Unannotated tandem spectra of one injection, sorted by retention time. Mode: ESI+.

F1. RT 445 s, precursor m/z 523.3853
133.0863	5
283.2638	100
284.2663	23
285.2668	7
511.8664	20
512.3630	14
512.8679	5
513.3685	5
514.3414	14
514.8423	8
520.3763	32
520.8782	33
521.3842	13
521.8798	8

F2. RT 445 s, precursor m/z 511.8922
141.1349	6
221.1376	8
232.1272	11
239.2417	8
283.2228	7
283.2629	100
284.2660	21
352.2441	7
396.2483	6
405.7954	7
502.8170	6
504.9770	8
508.8334	16
510.3109	6

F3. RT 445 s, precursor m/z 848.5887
239.1525	36
284.2634	43
311.2963	100
312.2936	44
591.2985	26
592.2974	54
766.4700	36
811.0050	29
841.5653	42
842.0718	36
843.5288	50
844.0231	33
844.5853	45
845.5958	37

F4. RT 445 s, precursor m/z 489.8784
133.0849	6
195.1238	6
271.2729	5
283.2645	100
284.2661	32
285.2709	11
288.1930	5
318.2124	5
391.3424	21
392.3487	11
408.3648	18
413.3228	17
482.3483	5
488.3256	11

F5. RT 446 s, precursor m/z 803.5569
133.0833	40
283.2614	87
284.2656	100
285.2704	45
311.2957	38
375.1961	37
547.2712	91
783.5468	42
797.0217	62
797.1022	40
797.5162	54
798.0137	39
799.5666	46
800.5718	80

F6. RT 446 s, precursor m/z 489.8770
239.2417	8
262.1269	8
265.1775	10
283.2637	100
284.2685	31
371.2822	10
391.3446	19
392.3410	11
413.3176	24
442.1725	11
442.2729	8
487.3134	20
488.2820	13
488.3170	16

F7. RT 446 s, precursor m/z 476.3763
133.0848	5
196.0844	3
218.1059	3
254.1446	4
283.2623	100
284.2661	26
467.8386	34
468.3410	14
468.8392	9
469.3521	3
470.3156	26
470.8211	19
471.3235	9

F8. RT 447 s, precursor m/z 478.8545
133.0874	4
232.1260	4
239.2388	5
283.2640	100
284.2662	24
351.1990	4
467.8373	14
468.3362	12
468.8361	6
470.3144	43
470.8179	23
471.3207	15
476.3534	18
476.8550	7

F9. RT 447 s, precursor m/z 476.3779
133.0822	5
250.1635	3
283.2628	100
284.2673	17
329.7270	3
351.6995	3
466.3276	3
467.8363	25
468.3360	16
468.8399	7
470.3154	25
470.8153	12
471.3184	5
471.8090	4

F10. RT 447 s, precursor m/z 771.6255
115.1113	29
116.1125	12
117.0898	10
159.1366	9
173.1541	100
174.1547	9
175.1331	16
231.1957	72
232.1991	15
233.1767	13
249.2022	9
289.2352	18
290.2358	8
347.2816	18

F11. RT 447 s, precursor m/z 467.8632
141.1136	16
161.0435	11
177.1143	9
221.1346	10
239.2355	14
243.1491	11
265.1613	10
283.2643	100
284.2649	16
351.2410	10
456.8083	11
459.3216	11
465.2643	16
466.2632	11

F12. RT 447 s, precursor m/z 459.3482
211.1159	6
221.1392	8
265.1613	8
283.2631	100
284.2661	30
353.2224	7
448.3022	16
448.8022	26
449.3076	12
456.2833	8
456.8119	23
457.3146	9
457.3499	7
457.8195	9

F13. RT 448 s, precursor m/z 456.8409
177.1084	6
215.1456	4
218.0979	6
221.1464	5
239.2383	8
283.2635	100
284.2657	22
307.2153	4
423.3058	7
445.8246	15
446.3269	6
448.3031	37
448.8135	15
454.8369	5

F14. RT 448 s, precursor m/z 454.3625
109.1032	8
218.1028	6
249.9120	6
276.1573	6
283.2615	100
284.2663	16
294.7881	6
435.3758	7
437.7977	6
445.8262	13
446.3237	13
446.8279	7
448.3003	17
448.8003	20

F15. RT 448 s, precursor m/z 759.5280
177.1163	51
283.2655	100
285.2841	46
305.1523	60
311.2977	72
407.2103	47
429.7646	44
503.2487	82
753.0139	42
753.4967	51
753.9874	63
755.4606	61
755.9776	58
756.5303	91

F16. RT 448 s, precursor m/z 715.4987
175.1342	41
283.2649	49
284.2652	61
287.1543	41
311.2929	100
312.3043	36
327.1908	38
351.2148	43
427.1062	36
466.3361	38
492.2888	36
701.4799	39
708.9893	62
709.9656	36

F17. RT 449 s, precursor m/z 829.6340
95.0841	4
133.0873	8
177.1164	6
265.1665	4
283.1749	3
283.2635	100
284.2652	13
285.2686	4
327.2060	3
353.2225	5
397.2465	6
415.3464	5
459.3659	3
827.0500	4

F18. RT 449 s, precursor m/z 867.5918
101.0550	53
227.2039	63
261.1072	53
283.2638	100
311.2918	61
366.1434	76
445.9595	66
570.5056	55
680.9068	53
708.0031	71
723.7217	58
812.1792	76
847.0052	71
858.5064	53

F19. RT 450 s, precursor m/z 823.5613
117.0882	45
167.9224	43
208.1594	53
263.8289	57
276.1612	55
284.2740	80
311.2924	59
539.1647	51
735.9675	43
741.9124	47
768.4533	49
815.4402	45
819.0176	47
819.4988	100

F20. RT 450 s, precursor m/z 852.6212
283.2644	70
424.2632	44
440.9354	36
502.8743	43
595.3260	36
596.3506	56
787.5404	33
840.9692	38
842.9999	39
848.6190	100
848.6942	61
849.5289	49
849.7093	34
850.0469	46

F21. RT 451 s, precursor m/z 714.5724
133.0864	14
168.1027	5
177.1135	7
234.0361	6
283.2634	100
284.2679	29
365.1332	7
559.3344	7
656.4409	6
667.4795	6
697.5110	15
698.5118	17
710.1626	6
711.4375	6

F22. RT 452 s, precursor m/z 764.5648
173.1519	36
200.8584	38
206.0793	36
283.2659	38
284.2662	100
291.2147	41
311.2943	48
349.1722	36
493.2110	40
507.2782	56
508.2797	44
626.7814	38
760.5679	59
761.5605	57

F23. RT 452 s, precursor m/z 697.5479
105.0652	8
133.0865	15
139.1461	8
177.1163	8
239.2385	9
277.1492	9
283.2625	100
284.0530	8
284.2650	36
285.2716	9
309.2800	8
311.2935	9
367.1408	8
415.3405	19

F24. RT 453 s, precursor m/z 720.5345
133.0842	70
177.1112	60
199.1210	53
283.2709	81
284.2647	58
311.2929	100
337.9187	49
371.0370	51
407.8205	58
716.4702	60
716.5536	54
717.4528	54
717.5370	49
717.5810	61

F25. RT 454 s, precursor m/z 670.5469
133.0871	9
177.1132	8
221.1375	7
265.1632	3
283.2625	100
284.2658	24
337.1039	3
415.3422	5
589.4314	10
591.4415	3
653.4834	23
654.4922	12
655.5012	5
667.9802	4

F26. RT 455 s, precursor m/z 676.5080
102.0668	21
283.2646	22
285.3008	21
312.2959	20
328.6992	21
337.1025	62
365.1349	100
410.9377	21
531.0339	27
579.1619	23
624.4342	21
643.8542	21
673.9986	21
674.3858	22

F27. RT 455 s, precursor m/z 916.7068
129.0907	24
279.8466	23
283.2627	21
309.2770	100
318.9325	28
344.9129	20
411.9369	19
431.9641	21
453.9524	26
532.6340	24
566.9728	20
677.9829	81
789.9863	36
874.3540	20

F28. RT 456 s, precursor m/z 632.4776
111.0435	44
139.9163	40
173.0937	36
182.0852	45
185.1240	44
215.1239	36
217.1202	36
245.1324	44
284.2640	100
313.2733	44
429.1093	40
596.3543	38
612.4445	47
630.9193	45

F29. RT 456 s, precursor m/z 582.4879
135.0952	6
222.1349	9
283.2632	100
284.2671	12
353.7454	5
354.1793	5
477.3719	5
517.9481	5
531.8400	5
535.3887	5
535.4273	5
565.4259	29
566.4351	14
576.0178	5

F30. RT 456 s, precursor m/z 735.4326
107.0060	17
115.1152	26
164.1082	17
173.1579	23
239.0826	24
302.1762	17
353.2122	18
465.2975	20
528.3924	22
615.4439	100
616.4455	38
634.4529	31
635.4850	22
636.4662	20

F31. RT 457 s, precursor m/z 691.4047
107.0081	25
112.0514	25
117.0882	26
134.0850	25
144.0788	25
184.8888	27
283.1136	26
283.2661	26
310.2894	27
321.8114	27
571.4166	100
572.4208	87
590.4331	26
651.2458	27

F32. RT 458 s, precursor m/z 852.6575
173.1502	15
231.1993	13
233.1974	11
312.2981	13
447.2954	12
563.3726	14
620.7828	13
665.6934	11
760.5695	23
848.6609	100
849.4973	13
849.6596	41
850.5812	15
850.6683	15

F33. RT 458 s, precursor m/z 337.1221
140.0715	52
258.2462	55
268.1674	65
285.2234	68
295.1995	75
297.1958	48
313.2036	100
331.2069	40

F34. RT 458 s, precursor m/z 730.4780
158.1199	5
174.1363	6
284.3076	7
311.2902	5
320.2332	6
510.9988	5
615.4465	6
633.4534	100
634.4560	36
635.4836	16
649.4241	9
654.7256	5
687.4642	5
728.5538	6

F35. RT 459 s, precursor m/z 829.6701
101.0957	3
115.1113	28
117.0909	7
159.1368	6
173.1535	100
174.1561	9
175.1318	9
231.1954	40
232.1991	5
233.1726	9
249.2087	4
289.2369	14
347.2812	4

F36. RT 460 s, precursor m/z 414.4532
107.9686	9
115.1143	10
117.0905	50
173.1523	13
175.1328	23
227.0841	9
233.1773	27
328.9661	9
378.4101	10
396.4207	100
397.4255	41
398.4258	13
411.3094	9
412.3093	11

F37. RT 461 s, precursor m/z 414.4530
115.1111	6
117.0911	14
173.1530	5
175.1318	13
352.3834	6
366.4088	6
378.4097	6
379.4008	7
379.4484	5
396.4205	100
397.4240	33
411.3110	5
412.2331	5
412.3121	11

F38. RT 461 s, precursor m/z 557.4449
223.0625	81
292.2202	49
355.0709	34
356.0697	40
371.0978	58
373.0911	40
406.2845	32
548.9005	100
549.3967	69
549.8992	58
551.8952	32
552.0151	35
554.4719	42
555.8990	45

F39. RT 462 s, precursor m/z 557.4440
101.0611	21
118.0973	22
133.0860	33
139.1204	24
164.1084	21
199.1295	21
276.1443	22
362.7204	22
540.3942	22
548.9003	100
549.4025	57
549.9073	32
551.3792	53
551.8777	27

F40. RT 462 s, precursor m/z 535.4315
124.0782	19
133.0831	30
155.0997	22
177.1133	30
283.2687	27
295.6936	18
361.7214	19
445.3054	19
526.8904	100
527.3884	70
527.8892	42
528.0059	18
529.8593	27
532.2751	18

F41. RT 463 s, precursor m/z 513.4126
95.0415	8
109.1037	8
111.1169	9
133.0857	12
194.9405	10
265.1653	8
504.8763	100
505.3730	49
505.8776	14
507.3524	21
507.8583	9
510.3865	11
510.4303	15
511.0218	9

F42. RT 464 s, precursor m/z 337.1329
335.2304	100

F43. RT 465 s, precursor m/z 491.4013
133.0854	15
177.1104	9
199.1252	8
320.7037	8
342.2836	8
370.7319	10
371.7411	11
475.3709	8
482.8610	100
483.3619	73
483.8661	21
485.3385	41
485.8375	33
486.3471	8

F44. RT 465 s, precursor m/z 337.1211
107.0714	87
108.0907	87
151.0608	100
234.0762	83
318.3153	74
319.1141	83
334.9033	91
335.1780	96
335.2236	83

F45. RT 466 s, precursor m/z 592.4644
97.0661	32
102.0697	57
124.0783	56
133.0857	82
137.1367	44
144.0767	52
177.1094	72
179.1279	30
387.7541	34
541.3609	39
583.9233	34
584.4216	100
584.9268	41
589.0757	43

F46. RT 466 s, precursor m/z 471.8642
276.1539	16
348.7222	21
349.2234	17
351.2032	17
460.8459	100
461.3501	48
461.8497	29
463.3236	83
463.8291	42
464.3325	35
464.8307	24
469.3600	34
469.8652	32
470.3635	21

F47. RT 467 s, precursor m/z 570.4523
102.0661	26
133.0867	51
168.1082	20
265.1679	22
288.1864	23
439.2506	21
530.8696	27
553.3845	30
561.9103	63
562.0565	23
562.4137	68
562.9083	27
564.9001	32
568.4412	100

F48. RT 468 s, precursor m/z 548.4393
102.0668	13
122.0667	12
133.0873	13
177.1104	14
238.1758	16
337.1115	14
373.2154	12
393.2115	14
417.2533	26
417.7083	12
539.8953	100
540.3976	52
540.8958	18
542.3687	25

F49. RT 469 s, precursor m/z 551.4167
133.0864	28
134.0874	12
177.1106	11
221.1376	19
531.3687	11
539.8928	82
540.3973	41
540.9036	25
542.3732	23
542.8798	35
548.4059	75
548.9116	100
549.4084	64
549.9164	17

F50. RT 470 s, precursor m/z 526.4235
133.0850	33
298.1737	12
307.1734	9
384.2398	9
392.7451	10
393.2523	14
420.8203	10
517.8821	100
518.3838	45
518.8837	37
520.3573	48
520.8607	19
524.3323	9
524.4186	13

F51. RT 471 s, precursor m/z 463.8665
115.1116	26
173.1533	49
214.1528	32
215.1523	18
231.1924	26
233.1771	22
243.1776	31
272.1966	14
347.2805	14
452.8489	26
453.3511	24
455.3282	100
455.8280	60
456.3291	15

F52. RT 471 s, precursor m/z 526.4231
111.1148	21
133.0840	29
190.0143	16
234.1641	17
235.2454	19
332.3029	16
384.7411	16
460.9207	17
517.8856	100
518.3824	64
518.8817	25
520.3598	22
520.8732	44
524.4162	21

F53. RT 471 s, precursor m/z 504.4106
109.0995	11
124.0826	13
125.1301	13
133.0858	17
363.2353	10
373.2118	26
373.7134	12
495.8687	92
496.3672	100
496.8713	50
497.3730	19
498.3496	66
498.8452	32
499.3387	14

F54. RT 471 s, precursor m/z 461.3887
115.1115	50
117.0912	33
173.1529	69
214.1551	27
231.1927	20
243.1759	29
269.7129	26
272.2010	42
301.2184	28
452.8512	69
453.3506	43
453.8587	39
455.3283	100
455.8308	62

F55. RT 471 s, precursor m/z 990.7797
111.1211	53
133.0848	81
221.1383	44
381.3130	49
973.6960	100
974.7006	33

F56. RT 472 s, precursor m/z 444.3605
115.0754	19
115.1115	48
117.0900	100
118.0958	27
173.1535	75
175.1320	60
176.1364	13
233.1741	87
234.1770	15
291.2167	56
367.2649	15
407.2992	20
425.3117	12
442.3261	18

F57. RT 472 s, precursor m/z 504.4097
124.0826	11
133.0852	28
177.1098	14
221.1377	10
371.2426	12
383.3426	10
486.8914	9
487.8571	17
495.8683	87
496.3726	100
496.8767	22
497.3813	14
498.3486	34
498.8483	32

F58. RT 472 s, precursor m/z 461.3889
115.1111	34
173.1548	65
214.1556	21
231.1962	29
233.1748	16
243.1760	29
269.7191	37
272.1940	29
298.7421	15
383.3191	25
452.8483	97
453.3516	59
455.3297	100
455.8293	27

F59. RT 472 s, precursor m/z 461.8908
115.1131	23
117.0902	21
173.1538	60
174.1584	15
214.1569	17
243.1762	32
269.7203	16
289.2320	17
452.8491	100
453.3513	41
453.8511	20
455.3301	99
455.8298	62
456.3329	20

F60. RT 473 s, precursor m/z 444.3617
115.0749	25
115.1109	54
117.0901	60
166.1275	20
173.1528	79
175.1319	100
176.1354	20
231.1978	20
233.1744	55
234.1783	15
291.2180	43
309.2240	19
349.2587	37
425.3162	20

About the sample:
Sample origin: Homo sapiens
MS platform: maXis
Preparation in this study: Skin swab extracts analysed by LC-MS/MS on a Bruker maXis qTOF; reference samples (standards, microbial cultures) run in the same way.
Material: skin swab
Dataset: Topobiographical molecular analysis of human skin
